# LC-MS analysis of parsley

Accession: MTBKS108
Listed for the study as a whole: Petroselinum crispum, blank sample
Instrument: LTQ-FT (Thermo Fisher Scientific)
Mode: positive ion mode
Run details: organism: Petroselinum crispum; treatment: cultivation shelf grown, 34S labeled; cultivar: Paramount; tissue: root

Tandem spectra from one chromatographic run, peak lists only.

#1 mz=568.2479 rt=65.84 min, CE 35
164.021 [3.2%] 181.120 [4.9%] 217.131 [3.1%] 229.156 [2.2%] 235.192 [6.1%] 259.216 [4.0%] 274.012 [8.4%] 275.158 [7.9%] 277.087 [12.0%] 293.216 [2.8%]
310.140 [3.6%] 318.263 [7.7%] 388.359 [4.3%] 403.293 [23.5%] 404.315 [2.6%] 405.832 [3.4%] 406.453 [13.4%] 420.254 [7.2%] 421.328 [37.6%] 422.335 [5.4%]
438.272 [4.5%] 439.320 [13.8%] 447.434 [2.7%] 475.339 [13.2%] 492.322 [11.5%] 493.269 [9.7%] 494.262 [2.9%] 503.112 [2.5%] 504.614 [2.5%] 506.411 [2.6%]
522.182 [7.2%] 523.340 [8.7%] 532.260 [8.6%] 550.243 [100.0%] 558.573 [10.9%] 559.445 [3.5%]

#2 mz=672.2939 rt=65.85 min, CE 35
269.132 [5.8%] 297.053 [18.0%] 310.221 [5.9%] 313.269 [6.5%] 331.152 [15.0%] 332.228 [3.5%] 345.291 [4.4%] 353.200 [2.3%] 363.177 [5.6%] 390.312 [3.9%]
418.368 [2.6%] 422.339 [4.2%] 433.322 [12.1%] 434.377 [3.0%] 475.320 [6.6%] 476.370 [2.4%] 493.257 [99.2%] 494.301 [29.8%] 507.312 [18.8%] 508.375 [5.1%]
511.275 [92.7%] 512.256 [19.3%] 525.300 [71.8%] 526.363 [17.8%] 543.241 [61.9%] 544.290 [7.8%] 565.354 [7.7%] 566.475 [3.1%] 597.380 [48.3%] 598.411 [11.3%]
622.397 [9.9%] 623.345 [4.1%] 640.371 [100.0%] 641.316 [21.8%] 654.367 [14.4%] 655.370 [7.6%]

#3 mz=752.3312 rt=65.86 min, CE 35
276.235 [2.2%] 381.301 [3.3%] 477.431 [5.8%] 588.464 [2.1%] 605.332 [100.0%] 623.275 [13.2%] 734.497 [3.0%]

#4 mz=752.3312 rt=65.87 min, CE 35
381.231 [4.0%] 477.348 [6.9%] 510.353 [2.8%] 605.406 [100.0%] 606.395 [27.5%] 623.303 [13.5%] 624.395 [3.5%] 734.436 [2.9%]

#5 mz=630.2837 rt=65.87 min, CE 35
437.216 [2.2%] 469.289 [2.9%] 565.600 [3.4%] 566.270 [53.6%] 597.664 [15.9%] 598.366 [100.0%]

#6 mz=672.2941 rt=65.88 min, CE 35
269.223 [5.8%] 296.994 [20.1%] 303.328 [3.5%] 310.148 [7.3%] 313.186 [7.1%] 331.232 [13.6%] 345.341 [4.5%] 355.169 [2.7%] 363.225 [7.2%] 390.352 [2.7%]
408.289 [2.6%] 419.219 [2.4%] 422.380 [3.2%] 433.357 [14.6%] 434.356 [5.7%] 475.360 [6.1%] 493.242 [95.7%] 494.281 [29.6%] 507.314 [17.7%] 508.416 [5.7%]
511.266 [87.1%] 512.375 [21.0%] 525.299 [71.8%] 526.320 [17.2%] 543.265 [56.7%] 544.241 [11.2%] 565.395 [7.6%] 566.513 [4.1%] 597.375 [50.6%] 598.457 [14.0%]
622.324 [9.9%] 623.317 [4.0%] 640.325 [100.0%] 641.343 [24.6%] 654.420 [15.4%] 655.365 [5.6%]

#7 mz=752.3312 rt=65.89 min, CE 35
276.128 [2.6%] 381.272 [3.1%] 477.340 [5.0%] 510.291 [2.5%] 588.429 [2.1%] 605.371 [100.0%] 623.299 [11.1%] 734.491 [2.8%]

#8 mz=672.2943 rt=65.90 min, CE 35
237.062 [2.1%] 269.146 [6.6%] 281.162 [2.1%] 297.112 [13.3%] 299.193 [2.5%] 310.298 [3.5%] 313.270 [8.6%] 331.247 [13.4%] 345.378 [4.6%] 353.215 [2.3%]
363.120 [7.0%] 390.252 [2.9%] 418.351 [3.5%] 422.294 [3.0%] 433.296 [16.3%] 475.373 [7.4%] 493.209 [99.4%] 494.269 [8.6%] 507.306 [15.0%] 511.240 [92.7%]
525.249 [60.0%] 543.189 [45.1%] 565.489 [9.4%] 597.307 [51.8%] 621.833 [3.6%] 622.506 [10.2%] 640.294 [100.0%] 653.383 [3.4%] 654.358 [16.1%]

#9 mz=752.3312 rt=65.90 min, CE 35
276.231 [2.5%] 381.212 [3.2%] 477.344 [6.7%] 510.313 [2.3%] 605.443 [100.0%] 606.382 [17.9%] 623.347 [13.5%] 734.453 [2.7%]

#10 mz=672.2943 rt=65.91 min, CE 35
269.192 [8.2%] 270.136 [2.4%] 297.105 [17.4%] 299.210 [3.5%] 310.198 [2.9%] 313.230 [9.0%] 331.147 [10.8%] 332.307 [3.7%] 363.166 [6.7%] 390.269 [2.5%]
408.068 [2.3%] 418.309 [2.7%] 422.407 [4.7%] 433.266 [10.5%] 434.326 [5.8%] 475.328 [4.1%] 493.244 [94.1%] 494.250 [36.2%] 495.245 [2.8%] 507.397 [16.6%]
508.346 [3.8%] 511.261 [77.2%] 512.284 [21.8%] 525.297 [65.6%] 526.302 [20.8%] 543.208 [56.5%] 544.214 [11.7%] 565.386 [8.1%] 597.414 [48.8%] 598.475 [16.1%]
622.383 [10.3%] 623.388 [4.3%] 640.319 [100.0%] 641.366 [35.2%] 654.403 [13.6%] 655.419 [6.0%]

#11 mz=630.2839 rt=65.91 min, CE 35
437.146 [2.9%] 565.756 [9.4%] 566.396 [42.6%] 598.129 [100.0%]

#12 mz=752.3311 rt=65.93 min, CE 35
276.148 [2.4%] 381.220 [3.5%] 477.317 [6.4%] 605.404 [100.0%] 623.368 [11.3%] 734.409 [3.1%]

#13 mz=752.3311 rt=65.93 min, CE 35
276.168 [2.8%] 381.234 [3.8%] 477.363 [6.3%] 510.272 [2.6%] 605.414 [100.0%] 606.410 [24.8%] 623.347 [15.1%] 624.340 [3.0%] 734.451 [3.2%] 735.460 [2.0%]

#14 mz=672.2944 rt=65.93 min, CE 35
212.093 [2.7%] 269.237 [5.3%] 271.285 [2.0%] 297.148 [16.4%] 299.257 [2.2%] 303.241 [2.8%] 310.182 [6.7%] 313.277 [7.8%] 331.175 [15.6%] 363.160 [7.9%]
400.371 [2.1%] 408.296 [3.4%] 418.202 [2.8%] 422.180 [3.4%] 433.265 [13.7%] 475.368 [6.6%] 493.246 [85.2%] 494.206 [6.0%] 507.318 [20.9%] 511.188 [84.2%]
525.279 [60.3%] 526.336 [2.0%] 542.236 [3.1%] 543.243 [39.7%] 565.366 [8.6%] 579.207 [2.9%] 596.670 [5.7%] 597.388 [49.1%] 622.412 [10.0%] 640.387 [100.0%]
654.394 [14.4%]

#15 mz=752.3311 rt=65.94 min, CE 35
381.222 [2.4%] 477.356 [2.2%] 478.371 [5.8%] 605.627 [27.5%] 606.458 [100.0%] 607.430 [11.5%] 623.486 [3.9%] 624.411 [13.5%] 735.471 [3.5%]

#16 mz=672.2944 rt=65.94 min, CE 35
269.228 [7.2%] 297.054 [20.0%] 310.177 [7.0%] 313.339 [6.0%] 331.052 [11.7%] 332.129 [3.3%] 345.266 [4.0%] 363.204 [6.9%] 390.385 [2.9%] 397.268 [2.7%]
407.906 [2.4%] 418.307 [2.5%] 422.289 [3.1%] 433.320 [10.2%] 434.316 [4.3%] 475.343 [5.0%] 476.363 [3.2%] 493.263 [96.1%] 494.288 [35.6%] 507.319 [17.9%]
508.335 [8.2%] 511.224 [89.4%] 512.343 [20.6%] 525.277 [67.7%] 526.295 [23.8%] 543.202 [58.3%] 544.321 [10.9%] 565.349 [7.3%] 597.387 [44.5%] 598.473 [19.1%]
622.356 [10.6%] 623.390 [5.0%] 640.352 [100.0%] 641.361 [30.8%] 654.438 [13.7%] 655.430 [5.7%]

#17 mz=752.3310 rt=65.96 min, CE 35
276.106 [2.1%] 381.246 [3.7%] 477.412 [5.5%] 510.294 [2.6%] 605.374 [100.0%] 623.242 [12.5%] 734.379 [3.5%]

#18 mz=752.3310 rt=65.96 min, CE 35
276.203 [2.6%] 381.213 [4.1%] 477.398 [5.9%] 510.295 [2.8%] 588.432 [2.1%] 605.418 [100.0%] 606.396 [29.0%] 623.331 [14.8%] 624.411 [3.2%] 734.446 [3.2%]

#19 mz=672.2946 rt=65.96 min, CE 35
269.178 [8.0%] 281.295 [2.2%] 297.150 [12.3%] 310.240 [4.5%] 313.234 [9.8%] 331.173 [10.5%] 345.322 [3.5%] 353.212 [3.0%] 363.183 [5.9%] 390.342 [2.2%]
418.275 [4.0%] 433.266 [15.7%] 475.464 [8.0%] 493.224 [99.1%] 494.057 [8.3%] 507.425 [18.0%] 510.748 [16.7%] 511.412 [68.7%] 525.276 [68.6%] 543.142 [44.0%]
565.396 [11.8%] 597.316 [53.0%] 622.373 [12.4%] 640.370 [100.0%] 653.800 [5.3%] 654.468 [11.8%]

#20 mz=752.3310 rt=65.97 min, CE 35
381.258 [3.0%] 477.388 [2.5%] 478.438 [5.4%] 605.630 [28.3%] 606.446 [100.0%] 607.394 [9.3%] 623.328 [3.1%] 624.351 [15.2%] 735.486 [3.9%]

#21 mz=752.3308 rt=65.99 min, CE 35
276.132 [2.3%] 381.211 [3.7%] 477.407 [6.0%] 605.393 [100.0%] 623.363 [13.1%] 734.465 [3.2%]

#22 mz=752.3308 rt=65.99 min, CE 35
276.219 [2.6%] 381.228 [4.0%] 477.379 [5.7%] 510.242 [2.6%] 605.421 [100.0%] 606.417 [34.3%] 623.353 [13.2%] 624.396 [2.9%] 734.414 [2.5%] 735.411 [2.2%]

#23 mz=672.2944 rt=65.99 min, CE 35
205.146 [2.9%] 237.141 [2.8%] 253.139 [2.2%] 269.142 [6.7%] 271.252 [2.3%] 297.106 [18.5%] 299.233 [2.4%] 310.255 [4.8%] 313.358 [7.3%] 331.292 [16.8%]
345.292 [5.4%] 363.183 [9.1%] 390.415 [3.2%] 397.304 [3.0%] 418.152 [2.8%] 422.417 [4.1%] 433.380 [14.3%] 475.351 [7.3%] 493.204 [100.0%] 494.147 [9.1%]
507.412 [21.0%] 511.270 [95.1%] 524.305 [5.9%] 525.320 [62.7%] 542.662 [6.6%] 543.317 [44.0%] 565.389 [10.1%] 597.413 [60.4%] 622.422 [10.0%] 639.679 [15.4%]
640.375 [90.1%] 653.774 [6.1%] 654.429 [14.3%]

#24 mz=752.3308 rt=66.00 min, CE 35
276.226 [2.4%] 381.188 [2.9%] 477.421 [2.4%] 478.383 [6.2%] 605.632 [30.6%] 606.442 [100.0%] 607.397 [14.8%] 623.343 [3.3%] 624.321 [15.8%] 735.404 [3.9%]
736.376 [2.2%]

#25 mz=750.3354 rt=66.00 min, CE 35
276.169 [2.5%] 379.175 [4.1%] 475.263 [7.3%] 508.237 [2.1%] 586.352 [2.2%] 603.393 [100.0%] 621.317 [13.0%] 732.394 [2.5%]

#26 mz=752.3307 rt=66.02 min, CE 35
276.171 [2.3%] 381.228 [3.4%] 477.416 [5.9%] 510.207 [2.1%] 605.373 [100.0%] 623.322 [10.9%] 734.415 [2.6%]

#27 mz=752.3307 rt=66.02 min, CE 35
276.234 [2.5%] 381.202 [4.1%] 477.321 [7.2%] 510.267 [2.3%] 588.472 [2.1%] 605.467 [100.0%] 606.386 [29.7%] 623.349 [14.1%] 624.328 [2.9%] 734.464 [2.7%]

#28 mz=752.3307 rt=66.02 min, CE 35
381.237 [2.5%] 477.425 [2.6%] 478.380 [5.2%] 605.627 [26.3%] 606.450 [100.0%] 607.395 [7.9%] 623.515 [4.0%] 624.376 [13.9%] 735.473 [3.6%]

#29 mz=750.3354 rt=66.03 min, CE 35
276.206 [2.3%] 379.286 [3.8%] 475.319 [6.6%] 603.417 [100.0%] 621.309 [12.0%] 732.562 [4.0%]

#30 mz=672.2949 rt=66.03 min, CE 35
237.217 [2.3%] 269.179 [4.6%] 297.047 [12.6%] 310.112 [3.6%] 313.260 [7.2%] 331.286 [10.1%] 345.182 [6.8%] 355.016 [2.7%] 363.362 [4.4%] 390.363 [3.1%]
395.420 [3.0%] 405.199 [2.2%] 418.196 [3.1%] 422.240 [2.3%] 433.226 [15.1%] 440.183 [2.2%] 475.363 [4.3%] 493.205 [100.0%] 494.262 [10.3%] 506.828 [2.6%]
507.465 [13.6%] 511.213 [71.2%] 525.279 [61.2%] 542.480 [6.8%] 543.298 [33.1%] 565.337 [8.5%] 597.399 [54.2%] 622.422 [8.2%] 639.748 [17.2%] 640.458 [70.2%]
654.401 [13.0%]

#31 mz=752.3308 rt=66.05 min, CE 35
276.134 [2.1%] 381.305 [3.2%] 477.466 [5.3%] 605.395 [100.0%] 623.320 [11.2%] 734.434 [2.7%]

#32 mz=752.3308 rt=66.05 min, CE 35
276.172 [2.9%] 381.206 [4.4%] 477.309 [7.1%] 478.378 [2.2%] 510.255 [2.4%] 605.394 [100.0%] 606.397 [40.6%] 623.354 [14.5%] 624.331 [4.7%] 734.425 [2.7%]
735.398 [2.3%]

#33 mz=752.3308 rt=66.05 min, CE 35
276.217 [2.0%] 381.250 [2.7%] 477.377 [2.5%] 478.405 [5.3%] 605.668 [30.5%] 606.434 [100.0%] 607.444 [9.8%] 623.556 [4.2%] 624.388 [14.1%] 735.447 [3.7%]

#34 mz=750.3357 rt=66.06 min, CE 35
379.232 [3.3%] 475.426 [5.4%] 508.385 [2.1%] 586.514 [2.3%] 603.362 [100.0%] 621.328 [11.2%] 732.393 [3.5%]

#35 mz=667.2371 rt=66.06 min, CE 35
296.281 [17.8%] 314.194 [25.9%] 350.183 [37.3%] 365.362 [14.8%] 374.449 [16.7%] 376.259 [12.5%] 379.356 [13.6%] 389.329 [34.6%] 404.165 [14.1%] 405.494 [20.5%]
407.415 [14.2%] 425.297 [20.7%] 432.158 [25.0%] 472.375 [20.6%] 483.263 [12.9%] 489.262 [14.2%] 495.486 [13.6%] 505.104 [45.4%] 535.834 [19.1%] 543.949 [12.5%]
546.172 [36.7%] 574.334 [17.5%] 587.622 [12.9%] 591.949 [73.6%] 592.625 [34.4%] 594.094 [19.1%] 606.631 [19.8%] 607.357 [31.5%] 622.499 [12.6%] 627.992 [20.4%]
638.078 [37.5%] 645.091 [18.0%] 648.501 [88.7%] 649.589 [100.0%] 651.339 [20.2%] 657.630 [21.5%]

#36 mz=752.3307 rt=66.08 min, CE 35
381.227 [3.5%] 477.329 [6.0%] 510.344 [2.4%] 605.386 [100.0%] 623.324 [9.9%] 734.424 [2.5%]

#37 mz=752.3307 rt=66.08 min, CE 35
276.172 [2.6%] 381.171 [3.9%] 477.325 [7.4%] 478.388 [2.2%] 510.221 [2.8%] 605.412 [100.0%] 606.389 [52.6%] 623.290 [15.6%] 624.324 [6.2%] 734.373 [2.7%]
735.418 [2.8%]

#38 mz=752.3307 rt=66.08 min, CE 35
381.213 [2.3%] 477.390 [2.3%] 478.382 [5.0%] 605.420 [17.6%] 606.432 [100.0%] 607.392 [10.1%] 623.420 [3.5%] 624.358 [12.8%] 735.437 [3.7%]

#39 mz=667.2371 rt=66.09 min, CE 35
199.197 [21.2%] 314.142 [19.1%] 371.297 [17.8%] 407.273 [13.1%] 417.502 [18.8%] 430.230 [11.5%] 450.688 [10.5%] 459.563 [17.9%] 463.552 [12.3%] 498.738 [21.8%]
503.524 [11.3%] 505.319 [15.8%] 519.996 [30.4%] 521.581 [9.9%] 526.413 [14.6%] 537.227 [39.7%] 540.437 [12.0%] 541.505 [30.7%] 542.147 [12.7%] 547.821 [41.5%]
565.516 [18.7%] 589.633 [11.2%] 592.368 [52.5%] 596.313 [18.7%] 598.683 [29.7%] 602.326 [37.3%] 607.408 [11.2%] 614.307 [28.2%] 622.664 [17.1%] 623.641 [12.9%]
629.404 [21.9%] 631.077 [12.1%] 635.659 [45.8%] 641.119 [21.6%] 648.425 [64.3%] 649.327 [100.0%]

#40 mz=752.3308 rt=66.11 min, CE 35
276.199 [2.5%] 381.253 [3.9%] 477.391 [6.1%] 605.413 [100.0%] 623.322 [11.9%] 734.462 [2.9%]
